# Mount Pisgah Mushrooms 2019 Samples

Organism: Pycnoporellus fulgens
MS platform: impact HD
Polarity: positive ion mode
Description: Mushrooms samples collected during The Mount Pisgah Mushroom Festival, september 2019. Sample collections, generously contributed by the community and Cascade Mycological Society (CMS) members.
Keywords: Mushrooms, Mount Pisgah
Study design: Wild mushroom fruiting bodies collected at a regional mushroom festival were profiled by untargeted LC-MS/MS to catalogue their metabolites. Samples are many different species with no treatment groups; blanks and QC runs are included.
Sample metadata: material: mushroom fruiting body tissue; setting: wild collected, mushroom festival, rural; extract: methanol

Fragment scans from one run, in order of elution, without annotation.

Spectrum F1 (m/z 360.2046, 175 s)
M/Z:
121.004 122.011 139.016 151.017 153.033 163.018 181.030 182.034 187.089 202.068
Relative:
2385 818 566 512 1207 540 10000 975 684 439

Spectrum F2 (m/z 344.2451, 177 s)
M/Z:
70.034 72.050 86.068 146.095 173.108 185.145 187.126 229.140 231.154 243.156
Relative:
1235 3291 10000 4434 1960 8457 1385 1595 1505 1990

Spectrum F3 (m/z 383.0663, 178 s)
M/Z:
86.067 120.056 136.053 176.087 181.031 203.014 204.018 205.067 221.025 381.156
Relative:
424 1027 627 404 917 10000 1151 536 631 917

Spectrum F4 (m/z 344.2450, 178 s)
M/Z:
86.067 137.036 146.095 191.051 203.052 243.155 279.088 297.101 309.101 326.127
Relative:
2939 3003 3018 3230 4097 6914 3130 5928 10000 4280

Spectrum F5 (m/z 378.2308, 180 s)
M/Z:
86.067 120.056 151.017 179.014 180.018 180.994 182.000 197.026 198.030 229.139
Relative:
356 901 1130 4226 432 973 340 10000 1138 290

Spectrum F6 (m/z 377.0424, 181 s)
M/Z:
120.056 151.017 179.014 180.018 180.994 182.000 197.026 198.030 229.138 263.125
Relative:
356 931 4062 441 1008 316 10000 793 177 122

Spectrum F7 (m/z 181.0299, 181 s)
M/Z:
77.008 91.998 105.008 109.002 119.995 121.003 122.011 133.004 151.017 163.018
Relative:
1013 1105 1449 2035 1009 10000 2708 1268 1708 2308

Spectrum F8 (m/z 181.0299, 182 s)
M/Z:
65.007 77.009 95.021 105.007 109.002 121.003 122.010 133.005 151.017 163.018
Relative:
929 801 895 1112 1714 7056 1543 1047 10000 1331

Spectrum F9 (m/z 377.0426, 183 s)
M/Z:
72.050 86.068 120.056 151.017 166.066 179.015 180.994 185.146 197.027 229.139
Relative:
1346 4304 5415 1730 1292 4724 1271 3931 10000 2773

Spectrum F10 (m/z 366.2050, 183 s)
M/Z:
104.080 136.038 137.023 149.073 151.017 152.036 167.013 250.092 364.203 366.206
Relative:
3335 10000 2279 867 1261 811 952 856 807 1539

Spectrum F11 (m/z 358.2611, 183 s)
M/Z:
86.068 87.070 132.079 151.017 199.162 200.165 227.158 245.172 356.177 356.240
Relative:
10000 615 317 508 6313 430 654 1287 263 421

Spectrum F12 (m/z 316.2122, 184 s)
M/Z:
86.068 143.096 146.095 151.017 152.021 163.018 171.092 183.046 201.036 203.121
Relative:
5024 3511 4265 10000 1293 600 720 2375 526 1676

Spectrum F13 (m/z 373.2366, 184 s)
M/Z:
86.068 141.079 146.094 155.096 166.066 181.030 183.094 200.122 201.106 229.139
Relative:
10000 4946 6465 5156 3855 6250 6025 5200 6841 5518

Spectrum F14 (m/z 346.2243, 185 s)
M/Z:
86.068 128.083 136.038 146.095 147.099 173.109 174.111 195.010 201.106 233.134
Relative:
5645 1137 2817 4812 318 10000 485 416 605 1583

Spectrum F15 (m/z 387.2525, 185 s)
M/Z:
86.067 135.057 136.016 163.053 189.109 197.112 217.105 256.152 257.067 258.069
Relative:
1647 1464 2091 1112 1840 1508 1610 1020 10000 1340

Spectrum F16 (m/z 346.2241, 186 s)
M/Z:
86.068 105.042 120.055 128.083 136.038 146.095 173.108 195.010 233.134 330.183
Relative:
7471 914 1027 909 10000 8730 8066 4216 3848 972

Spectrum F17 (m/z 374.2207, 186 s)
M/Z:
86.068 120.056 141.079 146.095 155.096 156.081 183.093 200.122 201.106 229.139
Relative:
4465 5845 1875 3000 1354 2727 1292 1417 10000 1930

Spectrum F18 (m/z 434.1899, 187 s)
M/Z:
75.991 127.088 159.063 160.066 162.001 179.029 202.108 233.044 287.130 359.155
Relative:
647 1504 10000 1008 2468 2222 1481 924 2089 710

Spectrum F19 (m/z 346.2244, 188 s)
M/Z:
72.050 86.068 136.038 137.040 146.095 171.130 173.108 177.035 286.156 330.183
Relative:
1461 2031 10000 584 3281 2433 1747 401 388 1261

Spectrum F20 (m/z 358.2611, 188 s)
M/Z:
70.034 86.067 120.056 146.095 173.025 187.125 199.162 218.101 222.071 243.156
Relative:
1982 10000 1625 6030 2600 3250 2515 3188 2085 6572

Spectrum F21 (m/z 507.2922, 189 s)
M/Z:
111.054 145.079 189.072 237.148 239.164 285.172 295.141 347.067 377.239 395.250
Relative:
3235 5737 3730 3191 3545 6445 3359 10000 4685 5049

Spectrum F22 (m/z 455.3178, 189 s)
M/Z:
70.034 86.067 199.162 227.161 229.139 230.142 265.144 283.160 320.161 453.206
Relative:
1074 1343 1427 368 10000 1230 553 357 472 703

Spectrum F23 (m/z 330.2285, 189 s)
M/Z:
86.067 105.043 146.095 147.098 157.112 181.031 185.109 217.138 314.128 328.179
Relative:
9990 467 10000 673 5415 390 1066 1815 497 336

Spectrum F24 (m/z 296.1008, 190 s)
M/Z:
139.016 154.028 162.034 166.029 167.013 194.026 210.096 222.097 250.093 296.101
Relative:
5371 1417 1345 1674 10000 1729 1575 3374 5283 2324

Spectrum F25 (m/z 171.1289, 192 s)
M/Z:
72.014 73.017 83.056 89.042 91.026 128.035 140.996 141.045 155.042 171.129
Relative:
10000 708 2318 1472 387 479 511 382 328 2717

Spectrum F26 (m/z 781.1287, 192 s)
M/Z:
179.015 195.011 196.014 197.026 198.030 199.031 391.059 392.062
Relative:
229 2432 243 10000 1074 116 748 175

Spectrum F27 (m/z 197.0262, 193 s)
M/Z:
107.993 111.017 123.019 123.990 149.001 151.017 152.020 152.997 179.014 197.026
Relative:
424 447 2876 886 599 10000 536 1969 4832 1062

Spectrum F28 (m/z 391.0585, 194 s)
M/Z:
120.056 151.017 179.014 195.010 197.026 198.030 205.113 206.118 257.066 258.069
Relative:
1236 816 3865 2585 10000 1016 446 448 4114 635

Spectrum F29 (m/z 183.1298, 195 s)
M/Z:
72.050 77.008 91.998 105.007 109.002 121.003 122.011 133.005 151.017 163.018
Relative:
10000 735 480 1180 972 3831 1221 931 747 948

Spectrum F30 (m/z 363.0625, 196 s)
M/Z:
109.002 137.000 139.016 140.020 167.013 179.014 196.019 197.026 211.042 331.035
Relative:
10000 537 7241 684 2360 1510 601 2217 984 1475

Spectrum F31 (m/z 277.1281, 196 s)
M/Z:
95.058 105.044 125.000 131.063 136.038 165.034 168.992 195.010 251.077 277.127
Relative:
3320 3762 3052 3059 10000 3799 4993 4282 4800 4531

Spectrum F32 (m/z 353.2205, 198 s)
M/Z:
105.044 121.076 140.995 173.024 195.080 257.054 275.063 333.194 351.205 353.220
Relative:
199 222 2891 3655 363 239 187 461 10000 3901

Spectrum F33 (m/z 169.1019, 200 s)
M/Z:
67.023 71.018 79.025 81.040 85.036 91.026 105.043 107.059 109.075 133.078
Relative:
3403 1478 6470 8901 1779 6704 10000 4768 8330 2384

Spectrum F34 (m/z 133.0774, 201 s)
M/Z:
77.009 79.025 91.026 103.027 105.020 105.043 106.045 115.028 116.036 117.045
Relative:
1560 1384 4788 840 1331 10000 1445 1676 1035 1963

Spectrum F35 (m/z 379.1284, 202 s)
M/Z:
137.037 162.979 173.025 195.008 207.082 303.073 335.101 347.101 348.104 379.129
Relative:
270 265 165 302 748 176 353 2008 326 10000

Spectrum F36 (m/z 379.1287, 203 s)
M/Z:
149.039 154.028 162.979 195.008 207.081 249.097 335.103 347.101 348.105 379.128
Relative:
149 187 311 250 688 148 369 1908 274 10000

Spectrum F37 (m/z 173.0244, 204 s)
M/Z:
84.998 91.025 109.002 115.028 117.046 128.038 140.995 141.047 142.053 143.063
Relative:
1130 1865 1667 1226 1130 3293 10000 1936 1721 1512

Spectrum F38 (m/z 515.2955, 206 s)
M/Z:
137.036 287.117 334.116 358.202 387.208 388.215 389.221 497.281 513.278 515.295
Relative:
1039 1613 1465 1500 1908 2700 1342 1082 5918 10000

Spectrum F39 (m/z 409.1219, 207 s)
M/Z:
241.063 243.051 257.066 259.071 265.072 269.066 363.113 376.086 391.110 392.114
Relative:
3091 4368 2399 2517 3462 3691 2563 2202 10000 2607

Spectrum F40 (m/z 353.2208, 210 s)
M/Z:
105.043 133.077 145.079 159.095 173.075 187.095 203.089 333.194 351.205 353.221
Relative:
825 674 1006 596 533 487 629 1434 8027 10000

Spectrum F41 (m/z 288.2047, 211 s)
M/Z:
85.000 86.004 123.019 127.088 144.079 149.038 229.127 253.071 269.067 288.204
Relative:
10000 350 407 309 1066 706 935 287 562 1477

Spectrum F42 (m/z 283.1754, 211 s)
M/Z:
105.043 107.059 131.061 137.025 143.063 152.049 252.109 255.054 281.159 283.175
Relative:
1010 1207 1097 1819 814 1493 2238 819 1263 10000

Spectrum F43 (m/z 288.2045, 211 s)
M/Z:
84.999 105.042 149.037 184.057 228.121 229.120 241.071 269.066 286.067 288.205
Relative:
10000 1021 1293 1058 1049 2333 1697 2166 1372 1576

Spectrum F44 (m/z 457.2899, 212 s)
M/Z:
131.061 133.078 145.078 157.079 159.095 173.076 183.098 283.156 285.171 286.179
Relative:
4890 4331 4983 10000 7632 8579 4153 4116 4263 5039

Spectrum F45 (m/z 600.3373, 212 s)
M/Z:
116.009 137.036 190.052 206.101 273.062 273.099 283.175 335.213 351.207 353.220
Relative:
1995 2369 10000 1132 1149 1104 889 878 1335 2115

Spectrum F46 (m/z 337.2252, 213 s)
M/Z:
105.043 107.059 119.061 121.076 131.062 145.078 163.088 179.087 335.209 337.225
Relative:
602 471 624 512 589 523 506 479 2974 10000

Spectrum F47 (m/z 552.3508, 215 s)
M/Z:
105.007 137.036 149.038 184.055 249.061 258.096 273.099 285.100 287.044 513.278
Relative:
1599 2087 3049 1512 1830 1858 3953 2876 10000 1395

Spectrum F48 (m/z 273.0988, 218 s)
M/Z:
91.026 93.042 121.040 125.036 137.037 149.037 150.041 243.049 269.031 271.047
Relative:
580 891 2756 598 712 10000 690 623 734 798

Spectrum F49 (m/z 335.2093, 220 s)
M/Z:
105.043 145.078 157.080 181.082 277.164 278.168 301.023 333.159 333.193 335.210
Relative:
596 572 736 464 10000 482 1039 506 1223 6191

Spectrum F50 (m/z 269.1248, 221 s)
M/Z:
135.057 149.037 153.032 163.091 181.065 195.047 196.050 213.060 241.071 242.075
Relative:
2903 4014 1313 975 686 10000 1111 3721 6768 1143

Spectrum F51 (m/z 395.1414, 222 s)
M/Z:
137.036 203.052 217.069 227.054 229.070 241.071 257.067 269.068 375.115 393.125
Relative:
10000 2430 3054 8887 4187 2441 6943 3779 4624 8022

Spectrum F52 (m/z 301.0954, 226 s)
M/Z:
105.043 135.057 137.035 145.078 195.063 241.071 242.075 269.067 270.071 271.072
Relative:
257 296 262 260 261 9658 1478 10000 1223 266

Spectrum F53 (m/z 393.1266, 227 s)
M/Z:
137.036 199.057 217.070 227.054 228.058 257.067 347.118 360.090 375.115 393.126
Relative:
937 1069 868 10000 1553 909 537 522 1705 1019

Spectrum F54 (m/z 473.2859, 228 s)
M/Z:
131.062 133.077 143.063 145.079 157.079 159.096 161.075 171.097 173.076 189.073
Relative:
5889 7192 8662 9272 8784 10000 8442 6694 6318 8857

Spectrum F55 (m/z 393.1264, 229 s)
M/Z:
137.036 149.037 213.074 227.055 241.071 242.074 257.067 269.067 375.113 393.131
Relative:
1059 1803 547 1772 10000 1682 499 1226 612 499

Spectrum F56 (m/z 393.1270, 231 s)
M/Z:
241.071 242.075 269.068 270.071 271.074 393.126
Relative:
2930 509 10000 1807 235 970

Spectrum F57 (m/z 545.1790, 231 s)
M/Z:
137.036 149.038 269.068 273.100 281.069 285.100 403.111 404.114 421.122 422.125
Relative:
2615 1509 905 1035 1025 2588 10000 2903 4216 1266

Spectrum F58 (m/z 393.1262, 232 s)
M/Z:
241.071 242.075 269.068 270.071 271.074 393.126
Relative:
2494 458 10000 1757 208 495

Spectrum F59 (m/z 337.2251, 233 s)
M/Z:
105.044 127.052 131.063 133.078 145.079 185.114 187.129 335.135 335.210 337.225
Relative:
268 238 194 201 350 187 250 250 10000 2769

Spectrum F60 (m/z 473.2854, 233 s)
M/Z:
95.057 133.077 137.073 145.079 157.079 159.096 171.097 189.072 281.140 283.155
Relative:
8237 10000 6436 8984 5942 5552 5166 5962 4832 5942

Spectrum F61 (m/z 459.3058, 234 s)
M/Z:
107.059 133.078 143.064 145.079 157.080 159.096 173.076 175.091 183.097 441.296
Relative:
5630 6543 5474 7783 10000 8682 7842 7695 5332 6328

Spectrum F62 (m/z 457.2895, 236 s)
M/Z:
131.062 157.079 159.096 171.097 173.076 185.114 265.143 267.160 281.141 283.157
Relative:
5771 9673 10000 6445 6392 5791 6284 6255 6597 6304

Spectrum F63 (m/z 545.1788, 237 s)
M/Z:
137.037 241.071 257.067 269.067 281.068 282.072 403.111 405.127 406.130 527.166
Relative:
2356 2825 3208 4004 5898 1198 3489 10000 2375 1158

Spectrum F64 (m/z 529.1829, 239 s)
M/Z:
137.036 241.071 257.066 269.068 270.071 271.074 393.126 405.127 406.130 529.183
Relative:
223 872 168 10000 2092 238 580 1483 435 728

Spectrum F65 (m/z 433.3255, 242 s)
M/Z:
105.043 109.076 119.061 133.078 147.095 189.145 190.148 235.154 236.158 433.325
Relative:
409 316 598 834 1000 2607 470 10000 1704 1189

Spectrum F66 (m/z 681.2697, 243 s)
M/Z:
137.037 149.037 255.088 273.099 274.102 285.100 286.104 297.101 403.147 405.127
Relative:
4082 2458 1124 5312 1132 10000 2104 1804 1932 1699

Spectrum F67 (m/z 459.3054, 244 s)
M/Z:
107.060 123.093 133.078 147.095 157.079 159.096 161.111 173.077 185.113 299.225
Relative:
5752 8213 5801 6538 9688 10000 5444 6089 6382 9121

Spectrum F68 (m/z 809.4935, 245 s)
M/Z:
263.187 277.204 287.189 305.200 306.204 323.212 324.215 341.223 342.226 387.230
Relative:
739 1649 528 2878 621 10000 2126 3755 863 869

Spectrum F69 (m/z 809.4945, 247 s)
M/Z:
263.187 277.204 287.188 305.200 306.204 323.212 324.215 341.223 342.227 387.230
Relative:
793 1647 560 2822 615 10000 2140 3779 858 905

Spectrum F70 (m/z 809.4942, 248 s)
M/Z:
263.187 277.204 287.188 305.200 306.204 323.212 324.215 341.223 342.226 387.230
Relative:
834 1587 504 2837 585 10000 2125 3538 828 820

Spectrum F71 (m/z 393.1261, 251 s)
M/Z:
241.071 242.074 269.068 270.071 271.073
Relative:
1003 157 10000 1699 209

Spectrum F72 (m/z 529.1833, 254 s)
M/Z:
241.071 253.072 269.068 270.071 271.073 281.068 282.072 405.127 406.130 407.132
Relative:
266 183 10000 1948 199 7515 1453 4688 1370 206

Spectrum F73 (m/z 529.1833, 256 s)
M/Z:
137.036 241.070 257.067 269.067 270.071 271.074 281.068 282.072 405.126 406.130
Relative:
210 384 258 10000 1802 260 6230 1191 3203 1050

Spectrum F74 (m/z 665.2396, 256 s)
M/Z:
269.068 270.070 281.069 282.072 405.127 406.129 417.127 418.131 541.184 542.188
Relative:
3630 723 9741 1969 10000 2783 4985 1321 8950 3513

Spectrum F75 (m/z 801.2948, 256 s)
M/Z:
269.068 270.071 281.069 405.127 406.130 417.128 541.184 553.184 677.239 678.243
Relative:
5093 812 2788 10000 2974 2805 1377 1165 4980 2335

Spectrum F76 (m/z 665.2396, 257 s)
M/Z:
269.068 281.068 282.072 405.127 406.130 407.133 417.127 418.130 541.183 542.187
Relative:
909 9121 1718 10000 2971 411 1720 465 2206 731

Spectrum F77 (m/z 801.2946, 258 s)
M/Z:
269.068 281.068 405.127 406.131 417.128 418.132 541.185 553.185 677.240 678.245
Relative:
4014 3936 10000 3032 5747 1659 2274 1663 8789 4214

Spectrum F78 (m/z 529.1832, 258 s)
M/Z:
137.036 241.071 269.067 270.071 281.068 282.072 403.110 405.126 406.130 407.131
Relative:
385 524 10000 1837 6455 1412 291 5459 1560 319

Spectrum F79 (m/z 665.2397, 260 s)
M/Z:
137.036 269.068 281.068 282.073 319.213 405.126 406.130 417.128 541.184 645.213
Relative:
1447 8354 5181 1199 1893 10000 3381 2964 3306 1849

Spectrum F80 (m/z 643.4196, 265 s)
M/Z:
137.035 149.038 279.221 289.127 307.177 333.194 334.199 335.208 336.211 355.233
Relative:
635 963 512 847 759 10000 1740 2998 611 541

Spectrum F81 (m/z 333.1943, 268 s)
M/Z:
107.060 119.061 129.047 133.077 145.078 147.093 159.096 173.113 185.116 333.193
Relative:
5981 3425 3931 3413 4500 4084 3906 3552 4626 10000

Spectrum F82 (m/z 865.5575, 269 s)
M/Z:
291.221 305.236 315.221 333.233 334.238 351.245 352.248 369.255 370.260 415.263
Relative:
703 1554 626 2832 755 10000 2206 3894 914 870

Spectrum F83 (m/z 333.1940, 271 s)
M/Z:
107.060 145.079 147.059 147.092 171.094 235.157 277.202 278.207 331.178 333.192
Relative:
1241 1423 1217 1232 1237 1493 1321 1355 1566 10000

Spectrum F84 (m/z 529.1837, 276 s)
M/Z:
149.037 195.011 241.071 257.067 258.070 269.068 270.071 281.068 405.127 406.131
Relative:
491 155 232 4446 703 10000 2076 366 1790 448

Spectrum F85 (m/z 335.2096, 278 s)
M/Z:
91.025 121.078 131.062 133.077 135.055 151.053 157.079 191.088 333.193 335.209
Relative:
311 322 364 355 302 336 477 392 1105 10000

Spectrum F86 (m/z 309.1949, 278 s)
M/Z:
93.042 95.058 99.053 105.043 123.055 131.062 151.090 179.087 193.104 245.176
Relative:
2427 2500 2471 2174 2842 2268 10000 2935 2913 2327

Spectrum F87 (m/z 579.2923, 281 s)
M/Z:
95.057 98.957 109.075 133.078 138.069 147.095 154.989 263.224 337.263 338.267
Relative:
1196 1705 1160 767 782 844 10000 2107 5107 894

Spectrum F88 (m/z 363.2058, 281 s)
M/Z:
119.063 121.077 133.078 159.096 313.166 331.180 332.184 361.194 361.223 363.204
Relative:
1130 1233 1305 1447 1257 1328 1146 1233 2229 10000

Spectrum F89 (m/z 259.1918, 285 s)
M/Z:
91.026 105.043 117.044 131.061 133.077 136.907 159.096 173.111 211.059 257.067
Relative:
1120 2974 1736 2123 2722 2072 2029 1120 1400 10000

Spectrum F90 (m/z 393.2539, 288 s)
M/Z:
241.071 261.208 269.067 270.069 309.163 341.200 375.242 376.245 391.237 393.254
Relative:
313 160 2424 337 226 159 2947 759 688 10000

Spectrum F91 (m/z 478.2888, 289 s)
M/Z:
81.041 95.058 109.075 154.989 263.223 306.268 307.272 337.264 338.268 339.269
Relative:
404 601 373 405 518 1976 454 10000 2393 353

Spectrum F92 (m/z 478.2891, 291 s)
M/Z:
81.040 95.059 109.075 119.060 121.077 133.077 306.267 337.264 338.267 343.257
Relative:
739 529 440 565 490 736 1558 10000 2031 527

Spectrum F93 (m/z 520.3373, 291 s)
M/Z:
86.068 104.080 124.976 184.054 185.057 195.010 258.096 337.263 502.327 520.336
Relative:
459 2384 633 10000 664 308 275 272 433 1465

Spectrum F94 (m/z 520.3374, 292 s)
M/Z:
86.068 104.080 124.976 184.054 185.057 195.011 258.097 337.265 502.325 520.337
Relative:
487 2186 562 10000 544 811 221 226 378 1132

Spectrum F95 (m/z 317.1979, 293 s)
M/Z:
145.043 147.058 171.060 187.093 188.097 199.094 213.111 227.126 315.185 317.200
Relative:
809 955 1399 10000 1288 1562 1554 656 1229 720

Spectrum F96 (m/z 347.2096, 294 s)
M/Z:
98.954 105.042 107.060 157.083 311.177 325.155 343.174 345.194 345.224 347.210
Relative:
231 227 378 435 465 384 350 370 291 10000

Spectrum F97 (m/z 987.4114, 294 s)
M/Z:
367.130 453.174 539.209 557.212 625.246 643.260 711.291 797.328 883.360 987.411
Relative:
228 354 451 350 473 295 200 324 199 10000

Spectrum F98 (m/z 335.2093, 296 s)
M/Z:
121.077 153.067 154.068 193.103 205.102 206.105 239.081 257.093 333.193 335.209
Relative:
63 2148 71 64 1355 123 110 134 593 10000

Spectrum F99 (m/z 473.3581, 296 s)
M/Z:
133.078 147.094 175.092 189.145 203.125 235.154 236.157 311.226 329.237 473.358
Relative:
699 745 1097 2236 499 10000 1681 1659 595 1874

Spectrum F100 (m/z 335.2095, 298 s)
M/Z:
81.041 95.057 110.950 135.093 153.067 205.102 317.167 318.174 333.195 335.207
Relative:
779 1390 844 548 2417 1532 8158 922 4082 10000

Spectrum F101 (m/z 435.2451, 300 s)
M/Z:
81.040 95.058 98.957 109.075 121.077 154.989 173.001 263.223 337.264 338.267
Relative:
844 1532 2122 1292 627 1510 750 1277 10000 2285

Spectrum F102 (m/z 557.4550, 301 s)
M/Z:
95.058 119.061 133.078 161.111 175.128 279.220 375.319 401.336 539.440 557.454
Relative:
596 716 614 654 667 615 593 580 663 10000

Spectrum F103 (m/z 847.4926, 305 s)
M/Z:
154.989 245.212 263.224 337.265 338.267 343.214 377.221 417.232 435.230 436.233
Relative:
1997 931 2678 4846 1112 1509 920 817 10000 2268

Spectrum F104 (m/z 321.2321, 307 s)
M/Z:
95.058 109.038 123.055 135.057 179.123 180.129 265.166 303.220 319.214 321.232
Relative:
461 927 2354 822 10000 856 1210 373 344 2015

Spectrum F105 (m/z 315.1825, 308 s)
M/Z:
81.041 95.060 105.044 109.075 129.044 133.077 171.097 173.110 187.093 315.182
Relative:
609 737 1208 718 676 851 628 571 737 10000

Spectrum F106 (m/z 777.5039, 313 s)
M/Z:
219.195 239.222 265.203 289.205 307.216 325.227 326.230 353.223 371.235 372.237
Relative:
565 801 2686 657 1070 10000 2249 1037 2605 656

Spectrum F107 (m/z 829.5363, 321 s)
M/Z:
291.220 305.237 306.239 315.221 333.233 334.237 351.244 352.247 369.255 437.245
Relative:
2510 2449 618 1313 4485 1108 10000 2375 1009 634

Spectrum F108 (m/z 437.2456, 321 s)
M/Z:
95.057 98.956 135.093 154.988 265.238 337.266 339.279 391.235 419.237 437.245
Relative:
315 715 404 1210 381 660 1575 572 597 10000

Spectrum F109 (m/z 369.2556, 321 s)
M/Z:
95.058 121.077 133.077 147.094 149.111 161.115 263.222 265.200 273.211 291.219
Relative:
3296 2874 3235 2091 1841 2201 4597 2271 1919 10000

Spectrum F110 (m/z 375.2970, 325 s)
M/Z:
157.079 195.098 209.115 211.130 223.131 235.131 249.149 250.156 251.163 375.297
Relative:
2920 2236 2688 1526 2367 3914 6064 5693 4456 10000

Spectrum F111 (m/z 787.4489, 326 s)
M/Z:
184.054 319.216 341.199 407.273 437.246 438.246 449.122 489.290 495.267 787.448
Relative:
266 439 143 166 668 132 383 121 223 10000

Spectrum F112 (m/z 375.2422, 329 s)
M/Z:
83.055 95.058 130.975 131.062 157.079 197.116 200.052 209.100 249.150 375.243
Relative:
662 656 674 1134 1077 708 973 656 708 10000

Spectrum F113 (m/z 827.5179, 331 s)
M/Z:
233.138 339.243 365.205 375.243 411.231 425.244 426.247 427.251 437.244 455.348
Relative:
509 391 316 512 381 10000 1709 522 410 1104

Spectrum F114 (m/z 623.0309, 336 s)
M/Z:
331.943 393.962 413.969 415.967 455.982 475.989 477.986 540.004 558.014 623.031
Relative:
1052 1832 1203 1572 1693 1812 3192 8294 2834 10000

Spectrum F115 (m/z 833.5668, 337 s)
M/Z:
267.255 293.236 317.237 335.248 353.260 354.263 381.255 399.267 400.271 439.261
Relative:
599 2173 745 1429 10000 2484 802 2158 598 497

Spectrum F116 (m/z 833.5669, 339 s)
M/Z:
293.236 335.250 353.260 354.262 381.256 399.267 439.260 829.459 830.463 831.467
Relative:
2008 1214 7412 1989 627 1919 946 2214 10000 3101

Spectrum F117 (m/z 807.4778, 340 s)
M/Z:
109.002 127.015 145.027 169.029 187.041 205.053 229.055 247.066 289.079 433.128
Relative:
5483 9644 2360 5869 10000 5547 2573 3013 1790 3455

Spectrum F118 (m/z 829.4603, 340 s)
M/Z:
353.260 411.228 425.244 426.248 439.259 473.123 479.271 491.134 492.139 829.461
Relative:
379 591 907 219 570 131 177 521 135 10000
